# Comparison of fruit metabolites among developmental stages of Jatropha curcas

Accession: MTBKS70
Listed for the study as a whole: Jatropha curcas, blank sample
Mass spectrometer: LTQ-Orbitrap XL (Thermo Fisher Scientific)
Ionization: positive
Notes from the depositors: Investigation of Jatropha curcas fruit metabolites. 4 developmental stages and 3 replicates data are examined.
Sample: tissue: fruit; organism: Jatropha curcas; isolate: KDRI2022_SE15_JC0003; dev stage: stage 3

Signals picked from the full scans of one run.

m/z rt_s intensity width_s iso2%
529.135 376 4.3e4 42 -
290.076 378 4.6e5 9 -
282.087 378 3.8e5 9 -
565.156 378 3.7e5 9 8
298.062 378 2.6e5 7 -
204.091 378 2.4e5 11 -
204.081 378 2.1e5 7 -
380.108 378 2.0e5 9 -
372.119 378 1.3e5 9 -
186.076 378 1.1e5 60 -
204.077 378 1.0e5 7 -
134.056 378 9.2e4 10 -
388.094 378 8.9e4 11 -
475.088 378 8.1e4 9 -
123.065 378 8.0e4 9 -
405.099 378 7.8e4 9 -
256.103 378 7.7e4 9 -
277.032 378 7.3e4 9 -
105.055 378 7.1e4 9 -
414.046 378 5.5e4 7 -
710.202 378 5.3e4 25 -
199.239 378 4.8e4 18 -
547.145 380 3.9e5 12 -
191.103 380 3.2e5 7 -
371.102 380 2.6e5 9 -
363.114 380 1.3e5 10 -
637.141 380 1.2e5 11 -
379.089 380 1.1e5 7 -
441.101 380 1.0e5 12 -
295.024 380 9.8e4 11 -
444.140 380 9.1e4 7 -
200.044 380 8.7e4 16 -
117.102 380 7.6e4 7 -
295.103 380 7.6e4 12 -
289.057 380 7.4e4 7 -
519.178 380 7.4e4 11 -
100.076 380 6.8e4 9 -
283.086 380 6.0e4 9 -
330.140 380 5.8e4 9 -
249.037 380 5.6e4 9 -
